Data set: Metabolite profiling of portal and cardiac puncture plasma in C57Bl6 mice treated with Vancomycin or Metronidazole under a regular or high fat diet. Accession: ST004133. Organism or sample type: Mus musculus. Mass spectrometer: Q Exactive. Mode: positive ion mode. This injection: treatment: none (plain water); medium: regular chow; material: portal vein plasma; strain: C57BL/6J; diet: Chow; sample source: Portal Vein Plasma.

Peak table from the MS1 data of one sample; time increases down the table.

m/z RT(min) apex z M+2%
428.331 8.51 4.5e5 - -
145.169 8.51 2.9e5 - -
113.070 8.51 2.1e5 - -
220.065 8.51 1.9e5 - -
102.127 8.52 2.8e6 - -
292.203 8.52 1.9e6 2 -
562.339 8.52 1.5e6 2 -
226.010 8.52 6.8e5 1 -
214.058 8.52 3.9e5 - -
177.099 8.52 1.9e5 - -
326.750 8.53 2.4e5 2 -
301.208 8.53 3.4e5 - -
241.057 8.53 3.0e5 1 -
257.030 8.54 2.1e5 - -
387.305 8.55 6.0e5 1 -
146.080 8.55 5.9e5 1 -
175.107 8.55 1.7e6 1 1
153.570 8.56 9.5e5 - -
245.074 8.56 5.6e5 - -
144.555 8.56 2.0e5 - -
102.127 8.57 2.5e6 - -
72.080 8.58 1.9e5 - -
154.066 8.59 5.4e5 2 -
119.089 8.59 3.9e5 1 16
609.251 8.59 2.9e5 1 11
123.080 8.59 2.5e5 - -
343.085 8.59 2.0e6 1 11
327.111 8.59 1.6e6 1 4
288.103 8.59 5.8e5 1 5
194.095 8.59 3.8e5 2 -
174.580 8.59 2.8e5 2 -
148.096 8.59 2.7e5 - -
144.555 8.59 4.4e5 - -
272.206 8.59 2.1e5 - -
181.987 8.60 2.5e5 - -
198.086 8.61 8.3e5 1 -
102.127 8.62 2.5e6 - -
216.062 8.62 8.0e5 1 -
160.096 8.62 3.4e5 - -
196.153 8.62 1.9e5 1 -
221.168 8.63 1.4e6 2 -
110.008 8.63 4.1e5 - -
173.077 8.63 2.6e5 - -
277.071 8.63 2.4e5 1 -
255.089 8.64 7.7e5 - -
246.132 8.64 5.4e5 1 -
293.211 8.65 2.4e5 - -
584.352 8.65 1.5e6 2 -
245.159 8.65 6.7e5 1 -
505.358 8.65 2.3e5 1 -
253.182 8.66 7.4e5 2 -
169.045 8.66 2.9e6 - -
256.211 8.66 1.3e6 - -
94.044 8.67 1.7e6 - -
284.206 8.68 7.4e5 2 -
104.106 8.68 1.2e6 - -
102.127 8.68 2.8e6 - -
82.537 8.68 4.7e5 - -
146.979 8.68 3.0e5 - -
177.995 8.68 2.2e5 - -
261.142 8.68 2.0e5 - -
265.013 8.69 2.7e6 1 27
129.019 8.69 9.5e5 1 4
146.029 8.69 5.7e5 1 18
114.558 8.69 4.8e5 - -
291.974 8.69 3.6e5 1 21
160.132 8.69 1.8e6 - -
243.995 8.69 4.9e5 - -
85.028 8.69 4.2e5 - -
123.040 8.69 3.7e5 1 -
244.211 8.70 2.4e6 1 -
241.998 8.70 1.6e6 - -
111.009 8.70 8.4e5 - -
171.042 8.70 5.4e5 - -
82.013 8.70 3.6e5 - -
268.958 8.70 2.5e5 - -
607.368 8.70 2.0e5 - -
82.537 8.70 5.9e5 - -
223.987 8.71 4.1e5 - -
152.038 8.71 1.6e6 - -
276.117 8.71 6.4e5 - -
242.998 8.71 4.3e5 - -
94.545 8.71 2.1e5 - -
170.048 8.72 2.2e5 - -
130.085 8.72 4.4e5 - -
102.090 8.72 2.4e5 - -
205.120 8.73 1.7e6 - -
226.103 8.73 1.0e6 - -
145.049 8.73 9.0e5 - -
85.027 8.73 9.7e5 - -
95.043 8.73 3.3e5 - -
330.145 8.73 3.0e5 - -
407.235 8.73 2.7e5 - -
167.030 8.73 1.9e5 - -
239.147 8.74 2.6e5 - -
100.111 8.74 2.2e5 - -
144.101 8.74 2.0e5 - -
163.132 8.75 7.5e5 - -
562.339 8.75 4.4e5 2 -
272.206 8.75 4.3e5 - -
81.017 8.76 2.7e5 - -
248.147 8.76 1.2e6 1 -
195.122 8.76 7.4e5 - -
129.065 8.76 3.4e5 - -
102.127 8.76 2.8e6 - -
103.050 8.76 1.9e5 - -
349.015 8.77 2.8e5 - -
166.052 8.78 2.0e6 1 5
262.163 8.78 1.2e6 1 -
606.867 8.78 9.6e5 2 -
102.127 8.78 2.6e6 - -
245.073 8.79 5.0e5 1 -
132.076 8.79 3.0e5 - -
606.365 8.79 1.5e6 1 -
167.012 8.80 1.5e6 - -
274.222 8.80 2.0e5 - -
102.127 8.80 2.6e6 - -
104.106 8.80 8.1e5 - -
125.985 8.81 2.5e6 - -
147.120 8.82 2.0e6 - -
104.106 8.83 7.3e5 - -
132.137 8.83 2.8e5 1 -
221.168 8.84 2.9e5 - -
102.127 8.85 2.6e6 - -
94.044 8.85 5.7e5 - -
428.278 8.85 2.8e5 2 -
110.008 8.86 5.5e5 - -
84.959 8.88 1.8e6 - -
323.215 8.90 4.2e5 - -
164.115 8.90 2.6e6 - -
163.109 8.90 2.0e6 - -
184.093 8.90 1.6e6 - -
102.033 8.90 6.4e5 - -
200.067 8.90 3.6e5 - -
214.916 8.90 2.4e5 - -
170.957 8.90 2.1e5 - -
248.147 8.91 1.4e6 - -
300.200 8.91 2.2e5 - -
84.959 8.91 2.2e6 - -
129.978 8.91 3.2e5 - -
99.530 8.91 3.1e5 - -
90.525 8.91 2.5e5 - -
122.546 8.92 6.0e5 - -
152.946 8.92 5.8e5 - -
255.942 8.92 3.7e5 - -
165.119 8.92 2.5e5 - -
628.377 8.92 1.8e6 2 -
273.952 8.92 3.0e5 - -
141.065 8.93 5.9e5 - -
296.968 8.93 2.6e5 - -
143.996 8.94 2.8e6 - -
111.038 8.94 7.7e5 - -
118.064 8.94 2.3e5 - -
249.151 8.94 1.9e5 - -
162.106 8.94 1.4e6 - -
232.926 8.94 2.0e5 - -
176.127 8.95 1.4e6 1 -
185.022 8.95 1.3e6 - -
171.005 8.95 2.4e5 - -
102.127 8.96 2.6e6 - -
208.038 8.96 9.7e5 1 -
118.085 8.96 9.4e5 - -
100.111 8.96 1.9e5 - -
243.181 8.96 7.3e5 2 -
176.163 8.96 6.4e5 1 -
193.973 8.96 4.5e5 - -
142.025 8.96 2.2e5 - -
391.281 8.96 2.2e5 1 -
138.048 8.97 2.2e5 - -
341.288 8.99 6.9e5 1 -
160.036 8.99 6.0e5 1 -
173.077 8.99 3.8e5 - -
176.010 8.99 3.6e5 1 10
606.365 9.00 4.5e5 1 -
315.248 9.00 2.8e5 1 -
217.103 9.01 1.9e5 - -
606.867 9.01 3.0e5 - -
102.127 9.03 2.6e6 - -
650.390 9.03 1.2e6 - -
104.106 9.03 4.2e5 - -
650.892 9.04 8.2e5 - -
651.393 9.04 3.1e5 - -
102.127 9.05 2.4e6 - -
84.959 9.06 1.2e6 - -
141.071 9.07 2.7e5 - -
330.145 9.08 2.6e5 - -
102.127 9.09 2.3e6 - -
156.041 9.09 1.4e6 - -
294.211 9.09 8.6e5 - -
273.119 9.09 3.0e5 - -
160.132 9.11 1.9e5 - -
177.133 9.11 2.0e5 - -
102.127 9.13 2.4e6 - -
118.064 9.14 2.2e5 - -
161.139 9.16 1.6e6 - -
141.113 9.16 8.4e5 1 -
100.075 9.16 2.2e5 - -
278.216 9.17 5.3e5 1 -
672.403 9.17 9.3e5 2 -
119.089 9.18 9.5e5 - -
